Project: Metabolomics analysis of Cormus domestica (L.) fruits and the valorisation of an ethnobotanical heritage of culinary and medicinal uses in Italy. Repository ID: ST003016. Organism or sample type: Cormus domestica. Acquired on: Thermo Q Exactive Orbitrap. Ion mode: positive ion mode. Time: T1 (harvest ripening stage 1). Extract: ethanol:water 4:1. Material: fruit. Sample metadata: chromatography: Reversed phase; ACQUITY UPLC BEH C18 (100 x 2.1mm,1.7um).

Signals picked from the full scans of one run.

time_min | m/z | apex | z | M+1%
6.38 | 419.1906 | 9.3e5 | - | -
6.38 | 441.1726 | 6.4e6 | 1 | 19
6.38 | 436.2172 | 4.2e6 | 1 | 19
6.38 | 153.1272 | 3.8e6 | 1 | 11
6.38 | 281.1721 | 2.3e6 | 1 | 15
6.38 | 383.1685 | 1.2e6 | 1 | 21
6.38 | 401.1799 | 1.1e6 | 1 | 25
6.39 | 211.1328 | 1.5e6 | 1 | 15
6.39 | 295.1514 | 7.8e6 | 1 | 16
6.39 | 233.1144 | 1.5e6 | - | -
6.40 | 126.9813 | 2.1e6 | - | -
6.40 | 325.1619 | 1.6e6 | 1 | 16
6.40 | 337.1618 | 1.4e6 | 1 | 18
6.40 | 493.1335 | 1.2e6 | 1 | 31
6.40 | 515.1154 | 1.0e6 | 1 | 28
6.41 | 143.0335 | 1.0e6 | - | -
6.42 | 209.0780 | 2.0e6 | - | -
6.42 | 397.1830 | 1.2e6 | 1 | 19
6.43 | 129.0520 | 4.5e6 | - | -
6.43 | 209.1144 | 4.0e6 | 1 | 12
6.43 | 281.1357 | 2.1e6 | 1 | 14
6.43 | 213.1456 | 1.2e6 | - | -
6.43 | 207.0987 | 1.1e6 | - | -
6.43 | 123.1166 | 4.0e6 | 1 | 10
6.43 | 433.2039 | 2.2e6 | 1 | 20
6.43 | 487.2144 | 1.9e6 | 1 | 26
6.43 | 134.0352 | 1.2e6 | - | -
6.43 | 143.0336 | 1.0e6 | - | -
6.43 | 140.0680 | 9.5e5 | - | -
6.43 | 428.2485 | 9.5e5 | - | -
6.44 | 115.0388 | 1.1e6 | - | -
6.45 | 329.2431 | 1.2e6 | - | -
6.45 | 265.1409 | 9.2e5 | - | -
6.45 | 173.0780 | 9.4e5 | - | -
6.46 | 134.9963 | 5.5e6 | - | -
6.46 | 339.1412 | 2.7e6 | 1 | 18
6.46 | 369.1880 | 1.9e6 | - | -
6.46 | 450.2432 | 1.0e6 | 2 | 43
6.46 | 447.7655 | 1.0e6 | 2 | 51
6.46 | 293.1357 | 3.9e6 | 1 | 15
6.46 | 323.1463 | 3.3e6 | 1 | 18
6.46 | 173.9847 | 2.6e6 | - | -
6.47 | 211.0937 | 2.5e6 | 1 | 12
6.47 | 453.1727 | 1.9e6 | 1 | 22
6.47 | 233.1172 | 1.1e6 | - | -
6.47 | 283.1538 | 1.0e6 | - | -
6.48 | 181.1221 | 2.4e6 | 1 | 12
6.48 | 609.2303 | 2.2e6 | 1 | 37
6.48 | 287.1019 | 1.1e6 | - | -
6.48 | 215.1278 | 1.1e6 | - | -
6.48 | 239.1613 | 1.0e6 | - | -
6.48 | 203.1275 | 9.4e5 | - | -
6.48 | 385.1830 | 1.3e6 | - | -
6.48 | 346.2628 | 1.2e6 | 3 | 74
6.49 | 518.8906 | 7.7e6 | 2 | 59
6.49 | 529.8815 | 6.5e6 | 2 | 62
6.49 | 540.8724 | 2.7e6 | 2 | 60
6.49 | 227.1276 | 4.5e6 | 1 | 13
6.49 | 249.1095 | 2.7e6 | 1 | 13
6.49 | 231.0499 | 1.6e6 | - | -
6.49 | 387.1987 | 9.8e5 | - | -
6.49 | 197.1144 | 9.8e5 | - | -
6.50 | 395.1910 | 7.7e6 | 1 | 20
6.50 | 453.3432 | 7.1e6 | 2 | 56
6.50 | 464.3342 | 5.7e6 | 2 | 56
6.50 | 377.1804 | 4.5e6 | 1 | 18
6.50 | 412.2174 | 3.4e6 | 1 | 17
6.50 | 359.1697 | 2.3e6 | 1 | 19
6.50 | 441.1728 | 2.0e6 | 1 | 23
6.50 | 297.1672 | 1.3e6 | - | -
6.50 | 433.1368 | 1.2e6 | 1 | 21
6.50 | 436.2174 | 1.1e6 | - | -
6.50 | 153.1272 | 3.4e6 | 1 | 11
6.50 | 173.9847 | 2.5e6 | - | -
6.50 | 281.1722 | 1.9e6 | 1 | 15
6.51 | 353.1932 | 1.0e6 | - | -
6.52 | 163.9873 | 1.2e6 | - | -
6.52 | 327.1412 | 2.0e6 | 1 | 17
6.55 | 173.9847 | 2.7e6 | - | -
6.55 | 469.7786 | 1.1e6 | 2 | 34
6.55 | 472.2563 | 9.8e5 | 2 | 40
6.55 | 267.1201 | 1.1e6 | - | -
6.55 | 313.1620 | 1.0e6 | - | -
6.56 | 401.2143 | 1.1e6 | - | -
6.56 | 159.0803 | 2.7e6 | 1 | 12
6.57 | 143.0336 | 1.0e6 | - | -
6.57 | 309.1306 | 9.6e5 | - | -
6.57 | 323.1464 | 6.8e6 | 1 | 16
6.57 | 241.2034 | 1.8e6 | 2 | 26
6.57 | 115.0388 | 1.0e6 | - | -
6.57 | 346.2221 | 1.0e6 | - | -
6.58 | 295.1515 | 5.2e6 | 1 | 15
6.58 | 307.1514 | 2.8e6 | 1 | 16
6.58 | 318.1910 | 1.6e6 | - | -
6.58 | 381.1881 | 1.5e6 | 1 | 22
6.58 | 269.1358 | 1.4e6 | - | -
6.58 | 302.1961 | 1.1e6 | - | -
6.58 | 267.1588 | 1.1e6 | - | -
6.58 | 293.1722 | 1.1e6 | - | -
6.58 | 367.1725 | 1.0e6 | - | -
6.58 | 355.1725 | 1.0e6 | - | -
6.58 | 309.1671 | 9.6e5 | - | -
6.58 | 576.4092 | 2.8e6 | 1 | 33
6.58 | 213.1455 | 2.1e6 | - | -
6.58 | 215.1126 | 1.7e6 | - | -
6.58 | 278.0810 | 1.3e6 | - | -
6.58 | 554.4272 | 1.1e6 | 1 | 41
6.58 | 277.7173 | 1.1e6 | - | -
6.59 | 377.2209 | 8.6e6 | 1 | 20
6.59 | 263.1165 | 7.7e6 | 1 | 10
6.59 | 247.0626 | 5.3e6 | 1 | 10
6.59 | 259.0525 | 3.3e6 | - | -
6.59 | 254.0572 | 2.7e6 | - | -
6.59 | 247.1388 | 2.3e6 | - | -
6.59 | 401.1874 | 2.0e6 | 1 | 24
6.59 | 393.1931 | 2.0e6 | 1 | 22
6.59 | 90.9765 | 1.5e6 | - | -
6.59 | 256.0548 | 9.4e5 | - | -
6.60 | 249.1008 | 2.8e6 | 1 | 13
6.60 | 239.1765 | 2.6e6 | - | -
6.60 | 361.2432 | 2.1e6 | 1 | 23
6.60 | 83.0854 | 1.4e6 | - | -
6.60 | 293.2686 | 1.3e6 | - | -
6.60 | 346.1796 | 1.0e6 | - | -
6.60 | 147.1377 | 2.1e6 | - | -
6.61 | 452.7762 | 2.2e6 | 2 | 42
6.61 | 449.7677 | 1.8e6 | 2 | 58
6.61 | 388.2967 | 1.5e6 | - | -
6.61 | 417.7707 | 9.5e5 | - | -
6.62 | 428.7563 | 6.9e6 | 2 | 57
6.62 | 424.7613 | 5.0e6 | 2 | 51
6.62 | 429.7556 | 4.8e6 | 2 | 40
6.62 | 90.5059 | 3.3e6 | - | -
6.62 | 90.5077 | 3.2e6 | - | -
6.62 | 99.1991 | 3.2e6 | - | -
6.62 | 88.0635 | 2.7e6 | - | -
6.62 | 88.0652 | 2.7e6 | - | -
6.62 | 830.5505 | 2.2e6 | 1 | 47
6.62 | 419.3295 | 2.1e6 | 2 | 55
6.62 | 811.5692 | 2.0e6 | 2 | 119
6.62 | 430.3218 | 1.7e6 | 2 | 46
6.62 | 90.6191 | 1.5e6 | - | -
6.62 | 90.6174 | 1.3e6 | - | -
6.62 | 88.1767 | 1.2e6 | - | -
6.62 | 99.3244 | 1.1e6 | - | -
6.62 | 360.2885 | 1.1e6 | - | -
6.62 | 88.1750 | 1.0e6 | - | -
6.62 | 427.2576 | 2.6e6 | - | -
6.62 | 135.1166 | 1.6e6 | - | -
6.62 | 423.2569 | 1.6e6 | - | -
6.62 | 114.0912 | 1.3e6 | - | -
6.62 | 398.7882 | 1.1e6 | 2 | 40
6.62 | 143.0336 | 1.0e6 | - | -
6.62 | 882.5634 | 9.2e5 | 1 | 40
6.63 | 436.2172 | 9.2e6 | 1 | 23
6.63 | 809.6218 | 4.7e6 | 1 | 56
6.63 | 397.3249 | 2.1e6 | - | -
6.63 | 419.1895 | 1.6e6 | - | -
6.63 | 426.7710 | 1.1e6 | 2 | 42
6.63 | 838.6565 | 9.7e5 | - | -
6.63 | 431.7828 | 1.3e6 | - | -
6.63 | 439.2687 | 1.2e6 | 2 | 50
6.64 | 419.7858 | 4.1e6 | - | -
6.64 | 575.4325 | 4.1e6 | 2 | 71
6.65 | 383.9571 | 2.1e6 | 3 | 53
6.65 | 420.2881 | 9.6e5 | - | -
6.65 | 837.6526 | 1.6e6 | - | -
6.66 | 209.1534 | 3.5e6 | 1 | 15
6.66 | 353.1451 | 2.1e6 | 1 | 24
6.66 | 191.1428 | 1.6e6 | - | -
6.66 | 277.1281 | 1.0e6 | - | -
6.66 | 299.1100 | 3.2e6 | 1 | 17
6.66 | 231.1353 | 1.9e6 | 1 | 15
6.66 | 586.4233 | 1.1e6 | 2 | 67
6.66 | 340.2594 | 9.5e5 | 3 | 50
6.67 | 509.8851 | 4.4e6 | 2 | 57
6.67 | 520.8760 | 3.7e6 | 2 | 65
6.67 | 301.1626 | 2.4e6 | 1 | 15
6.67 | 251.1250 | 1.6e6 | - | -
6.67 | 128.9795 | 1.1e6 | - | -
6.67 | 115.0388 | 1.0e6 | - | -
6.68 | 355.1723 | 1.3e6 | - | -
6.68 | 327.1776 | 1.1e6 | - | -
6.68 | 165.0909 | 9.8e5 | - | -
6.68 | 253.1406 | 3.7e6 | 1 | 12
6.68 | 185.1533 | 2.2e6 | 1 | 16
6.68 | 269.1356 | 2.1e6 | 1 | 14
6.68 | 213.1483 | 1.6e6 | - | -
6.68 | 211.0935 | 1.2e6 | - | -
6.68 | 263.1251 | 1.2e6 | - | -
6.68 | 197.1141 | 1.2e6 | - | -
6.68 | 609.2300 | 9.3e5 | 1 | 35
6.69 | 207.1352 | 5.1e6 | 1 | 12
6.69 | 167.1428 | 2.3e6 | 1 | 12
6.69 | 237.1094 | 1.5e6 | - | -
6.69 | 115.0387 | 1.1e6 | - | -
6.69 | 321.1669 | 9.5e5 | - | -
6.71 | 129.0520 | 4.6e6 | - | -
6.71 | 351.1775 | 1.0e6 | - | -
6.72 | 140.0680 | 9.6e5 | - | -
6.72 | 367.1723 | 1.1e6 | - | -
6.72 | 143.0335 | 1.0e6 | - | -
6.73 | 145.0493 | 5.7e6 | - | -
6.73 | 331.2087 | 1.8e6 | - | -
6.73 | 339.1411 | 1.6e6 | 1 | 17
6.73 | 373.1465 | 9.3e6 | 1 | 17
6.73 | 368.1911 | 6.1e6 | 1 | 11
6.73 | 293.1356 | 3.5e6 | 1 | 16
6.74 | 323.1462 | 3.4e6 | 1 | 15
6.74 | 231.0497 | 2.9e6 | 1 | 12
6.74 | 325.1618 | 1.5e6 | 1 | 19
6.74 | 117.0908 | 1.4e6 | - | -
6.74 | 381.1880 | 1.8e6 | 1 | 21
6.74 | 143.0336 | 9.7e5 | - | -
6.75 | 327.1411 | 5.9e6 | 1 | 15
6.75 | 279.1565 | 2.4e6 | 1 | 16
6.78 | 311.1463 | 2.5e6 | 1 | 16
6.78 | 173.9847 | 2.9e6 | - | -
6.78 | 631.9745 | 1.6e6 | 2 | 81
6.78 | 421.6520 | 1.2e6 | 3 | 74
6.78 | 642.9656 | 1.1e6 | 2 | 73
6.79 | 337.1619 | 1.1e6 | - | -
6.79 | 167.1429 | 3.5e6 | 1 | 12
6.79 | 185.1534 | 3.3e6 | 1 | 13
6.81 | 277.1409 | 4.0e6 | 1 | 17
6.81 | 239.1614 | 2.2e6 | 1 | 13
6.81 | 392.6084 | 1.1e6 | 3 | 66
6.81 | 173.0780 | 9.8e5 | - | -
6.81 | 367.1361 | 2.8e6 | 1 | 18
6.81 | 566.4272 | 2.6e6 | 2 | 66
6.81 | 577.4182 | 2.3e6 | 2 | 68
6.81 | 377.9539 | 1.5e6 | 3 | 73
6.81 | 385.2811 | 1.1e6 | 3 | 80
6.82 | 195.0989 | 3.5e6 | 1 | 10
6.82 | 155.1064 | 3.2e6 | 1 | 10
6.82 | 158.1538 | 2.4e6 | - | -
6.82 | 453.2091 | 2.4e6 | 1 | 21
6.82 | 137.0959 | 1.5e6 | - | -
6.83 | 295.1515 | 6.5e6 | 1 | 15
6.83 | 255.1589 | 1.4e6 | - | -
6.83 | 689.4933 | 1.1e6 | - | -
6.84 | 334.2590 | 1.9e6 | 2 | 41
6.84 | 320.2582 | 1.9e6 | 1 | 20
6.85 | 483.7989 | 1.4e6 | - | -
6.85 | 506.8121 | 1.1e6 | - | -
6.85 | 236.1674 | 1.1e6 | - | -
6.85 | 485.2989 | 3.9e6 | 2 | 67
6.85 | 103.0704 | 1.4e6 | - | -
6.85 | 113.3345 | 1.4e6 | - | -
6.86 | 484.2997 | 6.4e6 | 2 | 57
6.86 | 480.3026 | 5.0e6 | 2 | 60
6.86 | 486.2978 | 3.1e6 | 2 | 46
6.86 | 481.3033 | 2.9e6 | 2 | 58
6.86 | 486.8632 | 1.8e6 | 2 | 46
6.86 | 332.2581 | 1.8e6 | 1 | 26
6.86 | 922.7059 | 1.6e6 | 1 | 60
6.86 | 479.8010 | 1.5e6 | - | -
6.86 | 483.3122 | 1.0e6 | - | -
6.86 | 509.3191 | 2.3e6 | 2 | 52
6.86 | 506.3107 | 1.8e6 | - | -
6.86 | 241.1432 | 1.1e6 | - | -
6.87 | 950.7365 | 1.0e6 | - | -
6.87 | 315.1777 | 1.2e6 | - | -
6.88 | 327.1412 | 2.3e6 | 1 | 15
6.88 | 323.1462 | 1.3e6 | - | -
6.88 | 143.0336 | 1.1e6 | - | -
6.90 | 221.1144 | 1.1e6 | - | -
6.91 | 193.1194 | 2.0e6 | - | -
6.91 | 153.1271 | 1.8e6 | - | -
6.92 | 263.1615 | 1.9e6 | 1 | 15
6.92 | 223.1689 | 1.2e6 | - | -
6.94 | 415.6483 | 1.5e6 | 3 | 63
6.94 | 430.3030 | 1.1e6 | 3 | 84
6.94 | 622.9691 | 1.1e6 | 2 | 80
6.94 | 422.9756 | 1.1e6 | 3 | 72
6.94 | 633.9599 | 9.5e5 | 2 | 79
6.94 | 157.1221 | 1.1e6 | - | -
6.95 | 225.1093 | 4.6e6 | 1 | 11
6.95 | 181.1221 | 2.2e6 | 1 | 13
6.95 | 239.1613 | 1.6e6 | - | -
6.95 | 171.1377 | 1.2e6 | - | -
6.96 | 129.0520 | 4.7e6 | 1 | 5
6.96 | 313.1618 | 2.0e6 | 1 | 16
6.96 | 203.1038 | 1.2e6 | - | -
6.97 | 241.1769 | 2.6e6 | 1 | 12
6.97 | 277.1408 | 2.5e6 | 1 | 15
6.97 | 237.1483 | 1.3e6 | 1 | 16
6.98 | 309.1669 | 2.1e6 | - | -
6.99 | 311.1462 | 7.5e6 | 1 | 15
6.99 | 369.1880 | 2.3e6 | 1 | 18
6.99 | 297.1671 | 1.9e6 | 1 | 14
6.99 | 325.1619 | 1.4e6 | 1 | 19
6.99 | 334.2220 | 1.2e6 | - | -
6.99 | 337.1618 | 1.1e6 | - | -
6.99 | 140.0680 | 9.4e5 | - | -
6.99 | 291.1564 | 9.3e5 | - | -
7.00 | 279.1564 | 2.9e6 | 1 | 17
7.00 | 253.1407 | 1.7e6 | - | -
7.01 | 453.2090 | 3.9e6 | 1 | 22
7.01 | 173.9847 | 3.0e6 | - | -
7.01 | 265.1771 | 1.5e6 | - | -
7.03 | 173.9847 | 2.9e6 | - | -
7.03 | 169.1223 | 1.1e6 | - | -
7.03 | 74.0599 | 1.1e6 | - | -
7.03 | 390.8011 | 9.5e5 | 2 | 52
7.04 | 261.2058 | 1.7e6 | - | -
7.04 | 1040.7447 | 4.0e6 | 1 | 58
7.04 | 528.8586 | 3.2e6 | 2 | 64
7.04 | 234.1695 | 1.1e6 | - | -
7.04 | 453.3431 | 9.7e5 | 3 | 82
7.04 | 539.8543 | 9.4e5 | 2 | 59
7.05 | 289.0956 | 2.8e6 | 1 | 12
7.05 | 243.0990 | 2.6e6 | - | -
7.05 | 115.0388 | 9.9e5 | - | -
7.05 | 540.8409 | 9.4e5 | 2 | 71
7.05 | 143.0335 | 9.3e5 | - | -
7.05 | 145.1221 | 1.1e6 | - | -
7.06 | 236.1852 | 9.3e5 | - | -
7.07 | 98.9840 | 1.5e6 | - | -
7.07 | 145.0494 | 5.4e6 | - | -
7.07 | 233.0910 | 1.6e6 | - | -
7.07 | 211.1090 | 1.1e6 | 1 | 20
7.08 | 201.1846 | 1.1e6 | - | -
7.09 | 241.1770 | 4.3e6 | 1 | 12
7.09 | 283.1877 | 8.1e6 | 1 | 15
7.09 | 143.1065 | 1.0e6 | - | -
7.09 | 143.0335 | 9.9e5 | - | -
7.10 | 425.2141 | 1.2e6 | 1 | 23
7.11 | 311.1462 | 2.3e6 | 1 | 16
7.11 | 177.0882 | 1.4e6 | - | -
7.12 | 265.1044 | 1.2e6 | - | -
7.12 | 321.1669 | 1.1e6 | - | -
7.13 | 173.9847 | 3.1e6 | - | -
7.13 | 313.1618 | 2.0e6 | 1 | 15
7.14 | 369.1880 | 2.2e6 | 1 | 19
7.14 | 143.0335 | 9.5e5 | - | -
7.15 | 263.1615 | 1.3e6 | 1 | 16
7.16 | 265.1407 | 1.9e6 | 1 | 17
7.16 | 214.0893 | 3.4e6 | 1 | 11
7.17 | 236.0712 | 2.4e6 | 1 | 11
7.17 | 241.1770 | 1.9e6 | 1 | 14
7.17 | 265.1771 | 4.3e6 | 1 | 15
7.17 | 173.9847 | 3.2e6 | - | -
7.18 | 271.1301 | 1.1e6 | - | -
7.18 | 249.1479 | 1.0e6 | - | -
7.19 | 244.2057 | 4.0e6 | 1 | 17
7.19 | 217.1195 | 9.7e5 | - | -
7.20 | 283.1881 | 1.3e6 | - | -
7.20 | 383.2036 | 1.6e6 | 1 | 19
7.21 | 279.1565 | 7.5e6 | 1 | 15
7.21 | 162.9914 | 1.5e6 | - | -
7.22 | 123.0802 | 4.6e6 | 1 | 9
7.22 | 277.1408 | 4.0e6 | 1 | 17
7.22 | 239.1640 | 2.9e6 | 1 | 17
7.22 | 121.1010 | 1.1e6 | - | -
7.22 | 221.1533 | 1.0e6 | - | -
7.23 | 439.2299 | 1.3e6 | 1 | 22
7.24 | 125.0959 | 1.3e6 | - | -
7.24 | 217.1432 | 5.0e6 | 1 | 11
7.24 | 203.1275 | 3.0e6 | 1 | 10
7.24 | 353.1932 | 1.8e6 | 1 | 17
7.27 | 401.2142 | 1.9e6 | 1 | 19
7.28 | 265.1045 | 8.0e6 | 1 | 13
7.28 | 113.0595 | 2.8e6 | - | -
7.28 | 293.1721 | 4.5e6 | 1 | 17
7.28 | 469.2041 | 1.0e6 | 1 | 26
7.29 | 209.1507 | 2.1e6 | 1 | 11
7.29 | 271.1901 | 1.2e6 | 1 | 17
7.29 | 151.1479 | 9.5e5 | - | -
7.30 | 307.1513 | 2.3e6 | 1 | 17
7.30 | 327.1776 | 1.0e6 | - | -
7.31 | 334.2737 | 2.9e6 | 1 | 24
7.31 | 261.1459 | 2.0e6 | 1 | 15
7.31 | 311.1828 | 1.2e6 | 1 | 16
7.32 | 144.1381 | 2.8e6 | 1 | 9
7.32 | 209.1144 | 2.6e6 | 1 | 13
7.32 | 187.1327 | 1.7e6 | 1 | 11
7.33 | 241.1406 | 3.8e6 | 1 | 12
7.33 | 367.1724 | 1.2e6 | - | -
7.33 | 239.1623 | 2.2e6 | 1 | 13
7.34 | 385.1829 | 1.8e6 | 1 | 19
7.34 | 277.1408 | 2.0e6 | 1 | 16
7.35 | 265.1044 | 5.7e6 | 1 | 13
7.36 | 320.2945 | 8.9e6 | 1 | 23
7.36 | 173.9847 | 3.3e6 | - | -
7.37 | 443.2248 | 9.7e5 | 1 | 25
7.38 | 644.9512 | 1.5e6 | 2 | 75
7.38 | 337.1982 | 1.3e6 | 1 | 21
7.39 | 195.0778 | 2.7e6 | 1 | 15
7.39 | 173.0959 | 1.1e6 | - | -
7.40 | 239.1249 | 1.5e6 | - | -
7.40 | 319.1877 | 9.9e5 | - | -
7.40 | 381.1880 | 1.5e6 | 1 | 24
7.42 | 265.1772 | 5.6e6 | 1 | 14
7.46 | 191.1640 | 6.0e6 | 1 | 10
7.46 | 353.1932 | 2.2e6 | 1 | 19
7.46 | 236.2217 | 1.4e6 | - | -
7.46 | 389.2505 | 1.3e6 | 1 | 23
7.46 | 115.1116 | 9.5e5 | - | -
7.46 | 192.1381 | 1.5e6 | - | -
